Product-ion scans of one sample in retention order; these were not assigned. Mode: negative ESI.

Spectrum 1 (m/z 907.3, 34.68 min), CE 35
dominant (33-100%): 274.2, 866.9, 870.6

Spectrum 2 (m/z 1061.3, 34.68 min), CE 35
dominant (33-100%): 567.8, 578.0, 752.4, 763.0, 869.0, 927.5, 939.3, 1017.2, 1038.9
intermediate (8-33%): 1043.5

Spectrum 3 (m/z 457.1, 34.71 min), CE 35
dominant (33-100%): 163.1
intermediate (8-33%): 205.1
minor (0-8%): 161.1, 191.0, 293.2, 294.7, 325.0, 337.2, 439.1

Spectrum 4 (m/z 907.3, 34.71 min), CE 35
dominant (33-100%): 509.3, 517.2, 594.2, 695.2, 859.2, 889.4
intermediate (8-33%): 405.5, 829.3

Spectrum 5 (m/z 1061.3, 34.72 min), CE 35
dominant (33-100%): 404.9, 457.5, 497.2, 702.9, 899.4
intermediate (8-33%): 617.6, 1036.3

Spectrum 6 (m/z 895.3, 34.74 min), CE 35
dominant (33-100%): 445.2
intermediate (8-33%): 405.1, 448.9
minor (0-8%): 401.2, 431.4, 611.2, 733.2, 745.3, 851.1, 865.5

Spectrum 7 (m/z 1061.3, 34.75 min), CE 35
dominant (33-100%): 375.3, 693.2, 940.3, 1002.2, 1029.9, 1033.2
intermediate (8-33%): 333.1, 785.1, 1043.5

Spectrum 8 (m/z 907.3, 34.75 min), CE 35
dominant (33-100%): 509.6

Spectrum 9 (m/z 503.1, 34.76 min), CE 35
dominant (33-100%): 341.1, 457.1, 485.1
intermediate (8-33%): 311.0, 413.1, 467.1
minor (0-8%): 323.2, 359.2, 380.9, 443.1

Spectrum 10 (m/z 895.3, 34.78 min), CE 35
dominant (33-100%): 445.3
intermediate (8-33%): 405.2
minor (0-8%): 345.3, 447.1, 449.0, 731.3, 850.5, 851.4

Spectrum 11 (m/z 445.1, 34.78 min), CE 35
dominant (33-100%): 175.0, 269.1, 386.2, 427.2, 428.3
intermediate (8-33%): 161.1, 270.1, 384.1, 385.1, 410.3

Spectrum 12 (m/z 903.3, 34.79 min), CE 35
dominant (33-100%): 445.2, 885.2
intermediate (8-33%): 524.0, 558.0, 787.3
minor (0-8%): 427.4

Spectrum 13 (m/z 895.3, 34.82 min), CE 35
dominant (33-100%): 445.2
intermediate (8-33%): 405.1
minor (0-8%): 345.2, 446.0, 447.3, 448.4, 449.1

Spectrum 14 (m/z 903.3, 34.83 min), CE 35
dominant (33-100%): 445.2
minor (0-8%): 269.0, 383.3, 492.9, 581.3, 723.2, 815.3

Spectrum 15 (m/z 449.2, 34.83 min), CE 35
dominant (33-100%): 269.0, 287.0, 329.2, 403.2, 405.3
intermediate (8-33%): 209.1, 239.2, 341.0, 359.1, 431.3

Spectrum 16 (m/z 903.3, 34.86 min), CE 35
dominant (33-100%): 445.2, 872.5
intermediate (8-33%): 427.3, 558.2, 885.4
minor (0-8%): 457.5, 517.5

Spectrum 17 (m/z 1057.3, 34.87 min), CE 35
dominant (33-100%): 1039.2
intermediate (8-33%): 773.6, 775.1, 924.3, 1027.7

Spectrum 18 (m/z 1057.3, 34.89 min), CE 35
dominant (33-100%): 449.0
intermediate (8-33%): 445.2, 915.4, 1039.0

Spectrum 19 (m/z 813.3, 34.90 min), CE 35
dominant (33-100%): 445.2
intermediate (8-33%): 545.3, 709.8, 769.3
minor (0-8%): 399.1, 514.2, 639.3, 649.1, 691.2, 794.9

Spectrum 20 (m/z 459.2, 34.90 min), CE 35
dominant (33-100%): 163.1, 165.0
intermediate (8-33%): 164.1, 297.2, 349.0, 413.3, 441.4
minor (0-8%): 206.2, 207.2, 309.2

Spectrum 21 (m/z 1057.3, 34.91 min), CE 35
dominant (33-100%): 445.4
intermediate (8-33%): 607.2, 730.3, 996.6, 1014.3, 1027.6, 1028.5, 1040.4

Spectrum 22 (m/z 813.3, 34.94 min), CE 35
dominant (33-100%): 445.2
intermediate (8-33%): 367.1, 590.3, 697.2, 716.9, 723.3, 750.2, 769.3
minor (0-8%): 561.0, 776.9

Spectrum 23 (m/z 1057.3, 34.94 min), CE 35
dominant (33-100%): 975.5, 1013.5
intermediate (8-33%): 445.1

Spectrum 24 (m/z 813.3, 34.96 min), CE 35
dominant (33-100%): 445.2
intermediate (8-33%): 367.2, 459.1, 487.5, 499.0, 639.2, 651.0, 663.5, 682.6, 718.8

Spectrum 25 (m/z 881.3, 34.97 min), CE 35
dominant (33-100%): 445.2
minor (0-8%): 617.1, 701.0, 705.3, 733.4, 773.2, 827.2, 836.3, 837.2, 845.0

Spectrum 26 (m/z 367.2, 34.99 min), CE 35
dominant (33-100%): 235.1
intermediate (8-33%): 161.1
minor (0-8%): 113.1, 125.0, 159.0, 233.2, 293.2

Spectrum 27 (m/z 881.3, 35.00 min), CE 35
dominant (33-100%): 445.2
intermediate (8-33%): 837.3
minor (0-8%): 479.2, 483.3, 553.4, 719.3, 795.2, 819.3, 863.2

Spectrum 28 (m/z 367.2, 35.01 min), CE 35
dominant (33-100%): 235.2
intermediate (8-33%): 161.0
minor (0-8%): 125.0, 143.1, 233.1

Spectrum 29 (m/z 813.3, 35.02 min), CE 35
dominant (33-100%): 338.4, 366.3, 604.4, 612.3, 648.0, 652.1, 716.2, 728.2, 766.1, 770.4

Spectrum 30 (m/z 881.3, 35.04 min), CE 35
dominant (33-100%): 445.2
intermediate (8-33%): 837.3
minor (0-8%): 399.2, 403.3, 446.2, 661.4, 668.3, 701.4, 750.4, 863.3

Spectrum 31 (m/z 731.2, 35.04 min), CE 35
dominant (33-100%): 445.3
minor (0-8%): 333.2, 345.4, 397.1, 451.1, 495.2, 499.2, 572.3, 596.4, 713.3

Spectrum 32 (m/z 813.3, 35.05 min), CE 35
dominant (33-100%): 273.3, 438.4, 490.3, 600.3, 698.0, 754.6, 790.5, 792.3, 796.2
intermediate (8-33%): 639.1

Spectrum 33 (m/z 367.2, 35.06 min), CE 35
dominant (33-100%): 235.1
intermediate (8-33%): 161.0
minor (0-8%): 113.0, 233.1, 293.0

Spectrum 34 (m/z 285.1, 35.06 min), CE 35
dominant (33-100%): 152.9
intermediate (8-33%): 152.0
minor (0-8%): 107.9, 108.9, 151.1, 163.1, 165.1, 181.2, 225.1

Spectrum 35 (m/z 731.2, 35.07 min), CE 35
dominant (33-100%): 445.2
intermediate (8-33%): 569.2, 687.3
minor (0-8%): 459.9, 477.3, 481.5, 594.3, 639.3, 659.2, 713.5

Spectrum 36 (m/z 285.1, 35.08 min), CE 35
dominant (33-100%): 152.9
intermediate (8-33%): 152.1
minor (0-8%): 108.0, 109.0, 151.2, 163.0, 165.0, 179.1, 181.0, 225.2

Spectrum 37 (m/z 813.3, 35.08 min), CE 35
dominant (33-100%): 570.3, 639.0, 650.3, 651.9, 710.1, 738.5, 778.3
intermediate (8-33%): 660.0, 707.2, 770.0

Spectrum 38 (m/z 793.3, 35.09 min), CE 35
dominant (33-100%): 441.1
intermediate (8-33%): 351.0, 617.1, 775.1
minor (0-8%): 247.1, 469.3, 523.0, 663.4, 689.0, 749.6

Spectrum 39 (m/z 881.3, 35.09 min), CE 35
dominant (33-100%): 445.3, 446.3
intermediate (8-33%): 391.3, 435.5, 588.4, 714.5, 750.2, 792.6, 838.4, 860.5

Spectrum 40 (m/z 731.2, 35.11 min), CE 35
dominant (33-100%): 445.1
intermediate (8-33%): 687.2
minor (0-8%): 443.1, 555.1, 561.3, 565.2, 569.6, 609.0, 641.2, 713.1

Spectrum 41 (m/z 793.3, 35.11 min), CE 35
dominant (33-100%): 351.1, 441.2
intermediate (8-33%): 507.3
minor (0-8%): 407.1, 442.3, 445.5, 461.5, 483.5, 749.4, 775.4

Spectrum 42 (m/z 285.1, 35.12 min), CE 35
dominant (33-100%): 152.9
intermediate (8-33%): 152.0
minor (0-8%): 107.9, 109.0, 151.2, 163.0, 165.0, 207.0, 225.1

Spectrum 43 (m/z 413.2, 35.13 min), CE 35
dominant (33-100%): 367.3
intermediate (8-33%): 137.1, 395.2
minor (0-8%): 251.0

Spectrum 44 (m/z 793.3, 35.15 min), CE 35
dominant (33-100%): 351.2, 441.1
intermediate (8-33%): 775.4
minor (0-8%): 347.2, 350.3, 442.1, 521.0, 523.3, 599.3, 691.5

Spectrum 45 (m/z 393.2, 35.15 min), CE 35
dominant (33-100%): 179.0, 347.1
intermediate (8-33%): 143.1
minor (0-8%): 112.9, 119.0, 130.9, 161.1, 305.0, 357.3, 375.2

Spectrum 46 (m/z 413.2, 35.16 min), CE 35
dominant (33-100%): 367.2
minor (0-8%): 171.3, 194.0, 367.8, 371.1

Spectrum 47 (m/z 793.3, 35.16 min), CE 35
dominant (33-100%): 352.2, 441.2, 442.2, 776.3
intermediate (8-33%): 351.2, 366.1, 443.1, 500.4, 524.1, 618.3

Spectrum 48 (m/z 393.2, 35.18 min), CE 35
dominant (33-100%): 178.9, 347.1
intermediate (8-33%): 143.1, 161.0
minor (0-8%): 113.0, 118.9, 131.1, 149.1, 331.3, 375.1

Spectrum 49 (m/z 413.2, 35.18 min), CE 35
dominant (33-100%): 367.2
minor (0-8%): 130.8, 163.1, 165.1, 187.4, 279.3

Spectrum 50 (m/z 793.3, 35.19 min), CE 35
dominant (33-100%): 351.3, 441.6, 442.3, 734.0
intermediate (8-33%): 245.2, 346.1, 632.1, 706.4, 708.4, 714.6

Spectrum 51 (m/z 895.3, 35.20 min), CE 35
dominant (33-100%): 405.3, 445.2
intermediate (8-33%): 446.2, 448.9
minor (0-8%): 345.3, 447.7, 617.1, 717.6, 850.9, 877.6

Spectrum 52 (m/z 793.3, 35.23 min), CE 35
dominant (33-100%): 442.2
intermediate (8-33%): 351.1, 352.2, 360.9, 441.2, 498.5, 583.1, 681.3, 713.4, 734.0

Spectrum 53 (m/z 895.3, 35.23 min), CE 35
dominant (33-100%): 405.1, 445.2
intermediate (8-33%): 448.9
minor (0-8%): 305.3, 345.2, 400.3, 427.3, 479.1, 715.3, 851.0

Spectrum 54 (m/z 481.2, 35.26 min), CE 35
dominant (33-100%): 175.0, 305.1, 319.2, 335.1, 349.3, 363.4, 421.2, 435.3, 463.2
intermediate (8-33%): 364.3

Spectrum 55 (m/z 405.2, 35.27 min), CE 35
dominant (33-100%): 345.1, 363.3
intermediate (8-33%): 161.1
minor (0-8%): 183.1, 201.1, 221.0, 240.9, 249.2, 367.3, 387.3

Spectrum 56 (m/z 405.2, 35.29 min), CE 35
dominant (33-100%): 345.2, 363.2
minor (0-8%): 161.1, 165.1, 183.1, 201.1, 231.1, 241.0, 297.2, 367.2

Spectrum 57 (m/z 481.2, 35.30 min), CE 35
dominant (33-100%): 319.0, 421.3, 463.1
intermediate (8-33%): 160.9, 174.9, 305.2, 335.2, 349.3, 363.2, 364.3

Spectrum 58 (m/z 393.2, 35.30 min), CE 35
dominant (33-100%): 179.0, 348.2
intermediate (8-33%): 180.0, 230.8, 290.2, 301.1, 333.8, 336.4, 347.2, 376.4

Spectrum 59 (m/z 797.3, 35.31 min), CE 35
dominant (33-100%): 707.0, 731.1, 753.3, 779.1
intermediate (8-33%): 285.2, 445.1, 467.2, 679.1, 735.2, 780.0

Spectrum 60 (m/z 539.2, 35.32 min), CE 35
dominant (33-100%): 493.2
intermediate (8-33%): 377.2
minor (0-8%): 215.1, 317.2, 341.2, 359.0, 363.3, 495.3, 521.4

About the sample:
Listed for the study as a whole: Petroselinum crispum, blank sample
MS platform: LTQ-FT (Thermo Fisher Scientific)
This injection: cultivar: Paramount; treatment: greenhouse grown, 15N labeled; tissue: shoot
Dataset: LC-MS analysis of parsley
